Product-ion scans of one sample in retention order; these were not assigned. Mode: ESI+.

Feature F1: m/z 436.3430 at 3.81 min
57.0721/1%
71.0869/2%
113.1326/2%
149.0228/47%
167.0342/9%
261.1483/4%
279.1597/9%
377.1302/2%
391.2811/68%
436.3421/100%

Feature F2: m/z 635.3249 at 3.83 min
215.1506/2%
335.1765/2%
467.1393/10%
523.2050/14%
575.3218/3%
579.2518/8%
579.2901/6%
618.4300/3%
618.4531/2%
635.3260/100%

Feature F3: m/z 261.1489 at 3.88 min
98.9753/100%
99.9817/17%
140.0027/24%
141.0005/23%
141.0146/9%
158.9983/19%
159.0276/19%
160.0036/10%
160.0330/26%
182.9274/14%

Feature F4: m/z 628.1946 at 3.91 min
223.0627/21%
266.9996/14%
281.0539/13%
341.0175/14%
355.0699/70%
371.1005/100%
429.0896/15%
445.1187/23%
611.1694/8%
628.1957/87%

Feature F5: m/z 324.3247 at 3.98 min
86.0960/2%
149.0231/50%
205.0858/22%
279.0948/2%
279.1595/47%
289.1691/1%
289.2019/1%
307.1775/2%
307.2611/1%
324.3262/100%

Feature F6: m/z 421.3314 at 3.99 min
257.0006/7%
326.0511/3%
338.9656/6%
361.1445/5%
367.3229/4%
368.3383/11%
386.3524/14%
404.3498/6%
404.3679/6%
421.3270/100%

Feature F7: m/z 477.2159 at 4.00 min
117.0113/6%
147.0203/3%
165.0300/9%
183.0406/20%
229.0023/51%
379.1110/15%
417.1537/18%
435.1689/100%
460.2914/3%
477.2195/84%

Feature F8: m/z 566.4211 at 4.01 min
161.1306/2%
184.0750/6%
243.2116/2%
259.2438/2%
369.3529/100%
394.4056/14%
548.3763/4%
548.4147/2%
549.4296/1%
566.4266/82%

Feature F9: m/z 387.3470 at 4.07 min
59.0622/9%
85.0660/29%
173.1293/16%
215.1387/11%
267.2704/10%
327.0774/36%
339.3220/9%
369.3385/100%
370.1849/8%
387.3421/87%

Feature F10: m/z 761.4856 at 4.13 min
179.1067/3%
184.0730/2%
203.1424/1%
219.1740/68%
632.3347/1%
688.3936/3%
744.4573/10%
761.4841/100%

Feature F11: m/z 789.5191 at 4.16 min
184.0733/7%
185.0779/1%
219.1823/1%
398.2940/1%
399.2831/1%
603.5270/1%
604.5341/16%
604.5749/1%
611.3231/1%
789.5248/100%

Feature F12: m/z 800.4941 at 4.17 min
149.0242/8%
167.0347/3%
279.1630/3%
280.1613/3%
391.2844/22%
392.2875/36%
393.2926/20%
409.3217/3%
685.6240/7%
800.4987/100%

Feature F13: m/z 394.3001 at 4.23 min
149.0220/10%
150.0253/13%
151.0277/14%
152.0307/10%
280.1638/3%
281.1577/3%
282.1700/4%
376.2800/2%
377.3316/4%
394.3008/100%

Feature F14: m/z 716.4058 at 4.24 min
119.0866/10%
285.1768/5%
413.2284/5%
431.2302/13%
539.2811/7%
563.2945/7%
565.3040/38%
601.5117/45%
699.3778/64%
716.4007/100%

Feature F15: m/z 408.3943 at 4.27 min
57.0724/2%
71.0871/3%
113.1325/4%
121.0284/1%
149.0226/100%
167.0336/15%
261.1489/4%
279.1587/11%
391.2837/62%
408.3940/8%

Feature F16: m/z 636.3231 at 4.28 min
117.0095/1%
563.2251/2%
589.2808/10%
619.2942/100%
636.3224/14%

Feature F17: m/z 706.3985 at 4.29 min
88.1128/15%
184.0712/9%
316.1968/1%
413.2587/1%
547.4598/2%
565.4951/2%
591.5175/1%
591.5427/2%
704.1552/1%
706.4007/100%

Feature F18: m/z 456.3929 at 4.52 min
295.1957/2%
361.3485/2%
382.3103/2%
389.3420/3%
407.3567/2%
414.2614/2%
415.2738/19%
421.3983/2%
439.3743/13%
456.3985/100%

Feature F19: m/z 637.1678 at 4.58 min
164.9531/4%
328.9798/3%
479.0638/3%
479.0855/6%
581.1072/85%
581.2601/2%
596.3027/2%
620.2875/3%
620.3065/4%
637.1711/100%

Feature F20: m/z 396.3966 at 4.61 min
59.0631/60%
119.0274/3%
119.0828/3%
249.2528/5%
295.1891/4%
295.2029/4%
351.3414/4%
378.1124/3%
379.3604/14%
396.3940/100%

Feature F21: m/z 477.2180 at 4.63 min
215.1420/11%
223.0512/17%
243.1733/4%
271.2054/19%
279.1143/32%
305.0344/16%
335.1777/57%
361.0962/44%
417.1588/100%
477.2137/11%

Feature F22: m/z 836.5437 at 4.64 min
203.1782/4%
337.2741/73%
361.2737/84%
385.2751/59%
651.5289/12%
651.5541/4%
801.4924/10%
801.5186/15%
819.5244/44%
836.5388/100%

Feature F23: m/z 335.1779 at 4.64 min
149.0235/9%
193.0434/5%
213.1638/6%
215.1495/5%
243.1726/16%
256.9664/6%
271.2040/19%
279.1113/9%
283.1434/11%
335.1768/100%

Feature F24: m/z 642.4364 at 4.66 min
119.0854/13%
385.2914/19%
487.3398/12%
505.3511/31%
512.2009/8%
513.2002/8%
569.2631/9%
625.3214/82%
625.4070/100%
642.4336/73%

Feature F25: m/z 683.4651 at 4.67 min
336.1791/3%
509.1832/3%
510.1881/9%
511.1903/17%
566.2534/6%
567.2547/14%
621.3144/4%
622.3145/20%
623.3188/100%
683.4609/18%

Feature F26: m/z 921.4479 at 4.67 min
301.1414/17%
643.2934/100%
921.4473/71%

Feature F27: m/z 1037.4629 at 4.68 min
335.1757/2%
415.2706/3%
417.1578/22%
509.1799/5%
565.2416/11%
565.2774/3%
621.3083/100%
622.3195/2%
645.2987/2%
1037.4569/82%

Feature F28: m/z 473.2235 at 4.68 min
147.0207/9%
147.1163/3%
165.0306/3%
229.0013/3%
305.0355/4%
361.0942/11%
361.1927/8%
417.1590/100%
417.2589/4%
473.2228/53%

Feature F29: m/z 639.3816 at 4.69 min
335.1789/8%
336.1826/9%
453.1248/7%
454.1286/9%
509.1869/17%
510.1898/24%
565.2502/11%
566.2524/32%
621.3128/11%
622.3151/100%

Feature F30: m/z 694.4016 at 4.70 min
74.0981/10%
279.1180/1%
509.1855/2%
565.2533/2%
579.5340/4%
621.3127/17%
622.3060/2%
692.1766/1%
694.4000/100%

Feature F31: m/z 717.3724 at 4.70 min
97.0767/100%
184.0731/56%
602.4679/7%
602.5046/7%
602.5389/12%
621.3033/7%
621.3257/5%
644.3340/9%
659.2827/10%
699.5657/11%

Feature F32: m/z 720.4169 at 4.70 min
100.1127/7%
184.0730/1%
605.5504/10%
621.3120/7%
660.2515/1%
720.4166/100%

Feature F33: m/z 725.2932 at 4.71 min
102.1295/2%
622.3047/2%
623.3130/4%
624.3215/7%
627.5268/1%
643.2921/100%
684.2372/10%
725.2881/66%

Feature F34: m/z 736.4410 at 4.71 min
116.1433/28%
184.0728/1%
313.2764/2%
551.4712/1%
565.2453/2%
621.3093/7%
622.3144/6%
623.3179/11%
718.3085/1%
736.4449/100%

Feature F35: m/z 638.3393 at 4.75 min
271.2043/10%
279.1130/9%
335.1756/14%
453.1208/11%
509.1830/25%
565.2454/37%
621.3085/100%
622.3629/8%
623.1278/20%
638.3352/9%

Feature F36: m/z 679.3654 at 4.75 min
59.0631/25%
335.1760/1%
453.1196/1%
509.1844/3%
565.2493/2%
621.3102/12%
677.1989/3%
679.3618/100%

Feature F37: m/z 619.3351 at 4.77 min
431.1332/35%
507.1681/10%
509.1945/55%
565.2413/70%
565.2723/55%
575.0317/41%
602.3608/21%
619.3286/100%

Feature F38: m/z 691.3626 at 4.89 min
71.0613/1%
184.0732/7%
301.1414/29%
413.2665/100%
576.5084/1%

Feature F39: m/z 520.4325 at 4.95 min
88.1136/10%
89.0588/2%
102.1295/16%
129.0994/2%
130.1580/3%
264.2686/2%
485.4059/4%
503.2930/7%
503.3126/2%
520.4376/100%

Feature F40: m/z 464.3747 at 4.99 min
74.0979/26%
343.0113/3%
405.3754/3%
419.3160/9%
423.3308/2%
423.3801/57%
429.3784/3%
441.3926/9%
447.3472/2%
464.3773/100%

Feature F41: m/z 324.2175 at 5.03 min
86.0973/2%
149.0231/70%
205.0847/26%
279.0909/6%
279.1589/56%
279.1842/1%
282.1769/1%
289.1616/4%
307.1811/2%
324.2146/100%

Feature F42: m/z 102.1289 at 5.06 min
57.0722/1%
58.0663/2%
60.0468/100%
60.0835/20%
61.0671/2%
74.0956/1%
84.0805/2%
102.1271/61%

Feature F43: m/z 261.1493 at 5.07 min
98.9763/100%
99.9796/16%
139.9997/18%
149.0194/12%
159.0038/29%
159.0420/10%
160.0410/18%
200.0280/11%
201.0523/14%
208.1412/11%

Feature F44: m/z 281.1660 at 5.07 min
121.0293/4%
122.0318/4%
123.0328/2%
149.0227/56%
150.0261/90%
151.0285/100%
205.0852/4%
206.0877/10%
207.0919/18%
281.1655/23%

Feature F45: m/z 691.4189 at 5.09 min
254.2453/1%
301.1408/30%
411.9521/1%
411.9757/1%
413.2652/100%
576.5070/2%
631.4382/2%
674.5008/1%
691.4112/56%

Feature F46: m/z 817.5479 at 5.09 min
163.1104/4%
219.1728/11%
470.2285/4%
526.2820/3%
576.2670/13%
632.3361/23%
688.3946/56%
744.4547/17%
800.5220/9%
817.5483/100%

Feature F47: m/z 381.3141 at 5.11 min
102.1278/29%
103.0867/3%
103.1323/10%
133.1028/8%
173.0936/5%
245.2251/70%
260.9607/4%
321.0004/3%
363.3247/4%
381.3125/100%

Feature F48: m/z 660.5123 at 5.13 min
86.0972/1%
166.0662/1%
184.0726/100%
519.4361/2%
519.4585/1%
643.4055/1%
643.4469/4%
660.5084/78%

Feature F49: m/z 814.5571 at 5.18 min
184.0731/32%
339.2893/35%
361.2787/26%
629.5527/10%
671.5046/23%
734.5782/5%
754.4449/7%
797.5344/26%
797.5628/6%
814.5547/100%

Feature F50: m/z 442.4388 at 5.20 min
59.0630/50%
88.1123/1%
102.1281/1%
383.3221/1%
384.3097/1%
407.3957/1%
425.3103/1%
425.3926/2%
425.4108/2%
442.4365/100%

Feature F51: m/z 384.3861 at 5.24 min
62.0615/3%
112.1097/1%
301.1471/1%
302.1451/5%
310.3097/5%
366.3282/2%
366.3764/3%
367.3658/11%
384.3880/100%

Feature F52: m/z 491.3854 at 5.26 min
59.0628/19%
83.0832/1%
100.1133/6%
101.0710/1%
101.1073/2%
101.1158/2%
474.2960/1%
489.8441/4%
491.3878/100%

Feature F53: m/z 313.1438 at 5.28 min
59.0622/4%
91.0550/71%
121.0269/6%
149.0229/100%
183.1064/3%
205.0843/39%
239.0739/6%
278.1422/2%
281.2426/4%
313.1423/41%

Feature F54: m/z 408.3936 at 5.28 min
113.1348/3%
149.0235/100%
167.0340/17%
261.1435/3%
279.1572/12%
320.2924/4%
334.3113/4%
391.2832/59%
391.3689/8%
408.3938/81%

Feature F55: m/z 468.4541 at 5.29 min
59.0623/35%
89.0578/13%
283.1807/45%
433.2562/11%
433.3649/27%
451.3232/12%
451.3627/40%
451.3917/26%
451.4421/13%
468.4514/100%

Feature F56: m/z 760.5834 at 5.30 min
184.0724/14%
575.5038/80%
619.4702/6%
702.5631/4%
760.5806/100%

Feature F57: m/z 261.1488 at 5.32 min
98.9753/100%
98.9871/28%
99.9758/31%
99.9860/19%
140.0005/17%
141.0462/17%
158.9927/18%
159.9986/36%
160.0373/36%
261.1528/65%

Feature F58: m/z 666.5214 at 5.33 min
184.0729/5%
509.1799/1%
590.4397/1%
590.4618/3%
608.4661/100%
621.3435/30%
649.3409/1%
666.5166/23%

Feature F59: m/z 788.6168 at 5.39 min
184.0718/13%
313.2762/2%
599.5023/32%
601.5302/2%
602.5198/5%
603.5298/56%
701.5589/4%
728.3987/2%
771.5167/4%
788.6153/100%

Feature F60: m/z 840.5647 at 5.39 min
339.2913/67%
387.2892/42%
563.5032/85%
650.5290/18%
651.5319/100%
655.5482/35%
697.5039/22%
723.5304/18%
782.5677/43%
823.5372/33%

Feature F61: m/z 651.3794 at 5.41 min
159.0813/9%
175.0121/5%
215.1412/8%
231.0778/6%
253.1208/7%
271.2023/7%
521.4135/8%
539.2534/16%
595.3228/34%
651.3799/100%

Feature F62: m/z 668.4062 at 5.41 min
159.0774/7%
215.1435/4%
253.1171/7%
539.2556/6%
595.3159/21%
609.4669/5%
610.4651/13%
623.3400/8%
651.3793/100%
668.4009/20%

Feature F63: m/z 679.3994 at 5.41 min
59.0632/6%
125.0000/2%
184.0736/100%
185.0763/19%
621.3458/5%
677.3441/4%

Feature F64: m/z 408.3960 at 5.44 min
71.0862/4%
149.0230/100%
167.0334/16%
261.1515/4%
279.1583/14%
320.2893/8%
334.3076/5%
391.2849/52%
391.3690/8%
408.3963/66%

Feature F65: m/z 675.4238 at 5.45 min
184.0738/19%
264.2668/1%
265.2675/1%
397.2886/1%
477.4785/1%
494.4934/1%
577.5273/2%
657.5345/4%
657.5714/2%
675.4224/100%

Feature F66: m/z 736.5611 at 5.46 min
184.0734/16%
282.2847/1%
283.2940/2%
309.2368/2%
309.3023/2%
311.2678/1%
458.4008/2%
595.4698/42%
678.5050/100%
719.5529/2%

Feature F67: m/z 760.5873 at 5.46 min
184.0728/13%
575.5037/78%
619.5286/3%
702.5616/6%
760.5782/100%

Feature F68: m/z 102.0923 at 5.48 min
58.0662/2%
60.0471/100%
60.0833/22%
61.0670/1%
74.0999/1%
84.0830/2%
102.0921/69%

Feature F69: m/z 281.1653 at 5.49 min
121.0272/4%
122.0310/2%
123.0341/3%
149.0233/54%
150.0268/81%
151.0283/100%
205.0855/6%
206.0884/10%
207.0906/20%
281.1632/33%

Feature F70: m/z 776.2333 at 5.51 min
266.9982/5%
281.0529/8%
341.0179/8%
355.0693/20%
371.1047/26%
429.0895/14%
445.1208/13%
503.1000/8%
741.1906/14%
776.2303/100%

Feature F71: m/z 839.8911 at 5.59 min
184.0720/19%
219.1789/13%
449.3579/60%
562.5276/14%
579.5315/15%
653.5446/22%
654.5436/34%
781.5284/21%
781.5566/100%
836.9498/22%

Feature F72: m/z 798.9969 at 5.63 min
149.0216/8%
261.1475/10%
327.2955/11%
391.2846/68%
392.2799/6%
613.5251/100%
614.5209/59%
615.4962/10%
739.4660/5%
780.6296/13%

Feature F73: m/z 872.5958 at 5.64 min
88.1139/2%
89.0716/1%
184.0728/5%
219.1727/1%
611.5406/14%
612.5443/86%
687.6288/5%
872.5897/100%

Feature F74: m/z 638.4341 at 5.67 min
88.1129/9%
223.0512/2%
271.2036/2%
279.1163/3%
335.1760/4%
453.1211/5%
509.1843/23%
565.2453/16%
621.3096/100%
638.4313/51%

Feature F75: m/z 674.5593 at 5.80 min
228.2310/3%
284.2963/5%
471.3964/4%
476.4851/2%
494.4939/55%
499.4066/3%
512.5032/86%
601.4615/3%
657.5305/6%
674.5508/100%

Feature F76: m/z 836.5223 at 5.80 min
341.3056/2%
385.2740/1%
398.2690/1%
649.4615/1%
651.5341/100%
695.5043/16%

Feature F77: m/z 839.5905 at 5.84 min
184.0722/2%
652.5389/5%
653.5446/16%
654.5508/100%
698.5270/1%
781.5555/18%

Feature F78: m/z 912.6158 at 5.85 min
184.0715/2%
627.5345/2%
652.5392/2%
727.5659/100%
854.5656/46%

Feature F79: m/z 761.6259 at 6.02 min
184.0730/64%
185.0759/7%
575.5038/3%
576.5059/26%
577.5159/2%
604.5377/5%
619.5276/2%
620.5284/21%
703.5739/100%
759.1534/2%

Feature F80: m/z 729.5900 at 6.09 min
124.9993/3%
146.9817/2%
184.0727/57%
524.4733/4%
546.4572/9%
669.4389/2%
670.4489/16%
711.5785/8%
727.2612/4%
729.5818/100%

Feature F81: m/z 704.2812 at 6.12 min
124.9998/2%
184.0734/100%
185.0768/14%
282.2775/2%
686.5737/5%

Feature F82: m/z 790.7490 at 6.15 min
184.0734/17%
369.3517/8%
404.3882/4%
603.5331/11%
604.5380/15%
605.5421/100%
649.5181/45%
707.5419/2%
732.5538/51%

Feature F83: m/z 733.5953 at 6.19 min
86.0974/2%
125.0003/5%
184.0732/100%
185.0761/39%
731.2151/12%

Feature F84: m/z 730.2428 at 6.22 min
124.9999/2%
184.0732/100%
185.0763/9%
308.2993/1%
589.5154/2%
711.5839/1%
712.5797/3%
728.2596/2%

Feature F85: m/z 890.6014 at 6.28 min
613.5571/9%
628.6016/6%
630.6075/12%
705.5806/69%
790.6547/21%
792.6618/61%
808.6657/6%
810.6734/18%
832.5830/23%
890.5973/100%

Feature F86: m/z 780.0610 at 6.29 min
184.0720/100%
358.3155/34%
597.4884/58%
638.4972/41%
721.4808/92%
746.4949/30%
748.5381/37%
754.5250/60%
754.5587/35%
755.5358/51%

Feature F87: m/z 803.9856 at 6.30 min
184.0734/100%
604.5253/12%
618.5461/71%
621.4846/28%
623.6143/10%
745.4767/30%
782.5745/13%
783.5774/18%
785.6117/9%
786.5735/9%

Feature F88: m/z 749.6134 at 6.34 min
184.0729/60%
361.2740/82%
362.2772/98%
388.2579/75%
389.2629/60%
484.2836/9%
485.2888/8%
564.5433/16%
608.5077/100%
731.5278/9%

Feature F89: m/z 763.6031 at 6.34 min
184.0741/13%
185.0759/2%
577.5233/1%
578.5215/10%
622.5460/2%
623.5026/4%
763.6016/100%

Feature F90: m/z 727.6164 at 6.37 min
262.2532/17%
263.2565/13%
280.2642/2%
528.5154/2%
529.5123/13%
531.5325/2%
546.5268/7%
547.5267/39%
565.5375/6%
709.5818/100%

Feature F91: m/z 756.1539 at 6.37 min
146.9837/3%
184.0726/100%
185.0770/2%
558.5303/10%
572.4542/17%
573.4780/7%
696.4737/7%
738.6083/12%

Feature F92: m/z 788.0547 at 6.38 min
184.0728/6%
339.2883/1%
352.2884/1%
524.2915/1%
603.5333/100%
782.5640/3%
782.5886/1%

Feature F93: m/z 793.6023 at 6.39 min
184.0728/3%
605.5522/4%
606.5541/37%
607.5574/32%
608.5600/100%
650.5242/2%
651.5273/2%
652.5262/12%

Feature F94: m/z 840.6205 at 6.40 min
184.0731/4%
389.3062/1%
402.3014/1%
655.5660/100%
699.5353/74%
782.5707/38%
837.8779/1%

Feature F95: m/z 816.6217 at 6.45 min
184.0730/11%
389.3039/1%
629.5517/1%
631.5642/100%
675.5325/23%
758.5679/91%

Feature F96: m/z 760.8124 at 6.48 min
124.9993/5%
184.0727/100%
185.0757/44%
186.0773/20%
385.2758/3%
758.1468/8%

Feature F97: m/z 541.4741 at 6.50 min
211.2050/4%
257.2419/2%
285.2231/1%
285.2445/14%
313.2651/9%
313.2800/18%
523.4720/100%

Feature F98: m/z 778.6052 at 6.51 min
184.0726/59%
262.2524/12%
579.5344/9%
580.5384/5%
593.5455/13%
598.5569/24%
605.5525/21%
637.5183/100%
720.5545/70%
760.6088/55%

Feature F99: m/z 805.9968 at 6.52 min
184.0730/67%
605.5397/3%
606.5550/30%
623.4976/4%
690.6446/3%
746.4812/3%
746.5895/5%
747.4914/6%
747.5686/100%
803.9905/3%

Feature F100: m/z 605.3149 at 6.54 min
117.0099/6%
265.2515/1%
267.2720/1%
347.1837/1%
399.1364/1%
403.2368/1%
441.2963/2%
575.3046/30%
575.3531/1%
605.3143/100%

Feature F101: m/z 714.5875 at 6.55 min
250.2520/7%
264.2683/18%
282.2763/3%
516.5155/10%
534.5236/33%
552.5325/4%
573.5007/4%
599.4998/10%
655.4635/6%
696.5728/100%

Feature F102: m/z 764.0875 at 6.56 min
184.0739/43%
578.5182/9%
579.5317/9%
601.5256/6%
623.5015/100%
706.5498/8%
721.4693/16%
728.5902/7%
746.5876/9%
746.6281/9%

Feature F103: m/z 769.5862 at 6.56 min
184.0726/5%
339.2905/2%
340.2919/5%
341.2951/3%
586.4927/2%
625.5195/2%
626.5206/23%
627.5230/22%
628.5280/100%
710.4798/4%

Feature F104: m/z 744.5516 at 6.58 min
264.2682/23%
534.5242/12%
546.5233/51%
548.5389/8%
564.5340/64%
582.5443/8%
601.5182/10%
602.5217/17%
603.5244/82%
726.5859/100%

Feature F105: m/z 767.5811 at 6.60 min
184.0725/1%
339.2892/6%
340.2923/5%
625.5195/10%
626.5221/100%

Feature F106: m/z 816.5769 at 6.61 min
184.0734/13%
631.5657/45%
675.5344/9%
758.5676/21%
816.5853/100%

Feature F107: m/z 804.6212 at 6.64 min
184.0724/14%
504.3045/1%
603.5359/1%
605.5487/54%
619.5649/27%
621.4850/2%
663.5419/5%
689.6543/2%
745.4819/3%
746.5693/100%

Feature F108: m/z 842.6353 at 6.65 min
184.0730/7%
352.2854/1%
655.5674/1%
656.5676/2%
657.5781/100%
701.5483/9%
784.5817/77%

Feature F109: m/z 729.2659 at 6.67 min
264.2684/38%
265.2710/14%
530.5286/7%
531.5334/8%
548.5362/33%
549.5434/39%
566.5477/9%
567.5507/12%
710.5909/49%
711.5948/100%

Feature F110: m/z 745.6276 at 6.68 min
184.0733/25%
264.2689/8%
265.2719/6%
535.5266/5%
546.5253/5%
547.5276/29%
564.5343/6%
565.5388/32%
604.5302/9%
727.5912/100%

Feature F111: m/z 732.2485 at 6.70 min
86.0980/2%
125.0005/3%
184.0735/100%
185.0764/9%
590.5209/2%
591.5236/4%
713.5927/2%
714.5994/3%
730.2747/2%

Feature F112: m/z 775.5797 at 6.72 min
339.2899/6%
340.2924/6%
385.2744/87%
386.2779/100%
390.2770/58%
391.2810/48%
508.2819/7%
509.2838/10%
634.5273/59%
757.5366/9%

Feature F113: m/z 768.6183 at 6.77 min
184.0738/69%
504.3453/2%
627.5347/100%
760.5823/48%
766.1517/3%

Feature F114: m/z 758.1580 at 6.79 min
125.0001/3%
184.0734/100%
185.0800/3%
339.2921/4%
560.5405/2%
726.5532/3%
735.5482/3%
736.5765/2%
740.6111/2%
755.6014/2%

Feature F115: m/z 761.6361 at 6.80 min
86.0974/5%
124.9996/11%
184.0724/100%
184.8569/8%
184.9619/6%
185.0747/42%
496.3384/4%
497.3435/6%
578.5219/3%
759.1622/27%

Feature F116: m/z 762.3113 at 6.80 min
86.0973/3%
124.9995/6%
166.0630/1%
184.0728/100%
185.0759/37%
186.0773/12%
497.3428/1%
759.1641/2%
760.1587/5%

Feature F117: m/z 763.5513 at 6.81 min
124.9999/3%
184.0730/100%
185.0758/47%
186.0773/36%
187.0802/5%
761.1581/7%

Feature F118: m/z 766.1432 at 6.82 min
184.0726/38%
185.0755/20%
186.0775/27%
187.0775/17%
339.2877/14%
586.5553/6%
625.5167/100%
625.5647/23%
707.5155/6%
764.5999/8%

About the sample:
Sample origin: Mus musculus
Time: 24 weeks of age
Strain: C57BL/6
Treatment: high-fat diet
Material: sciatic nerve
Data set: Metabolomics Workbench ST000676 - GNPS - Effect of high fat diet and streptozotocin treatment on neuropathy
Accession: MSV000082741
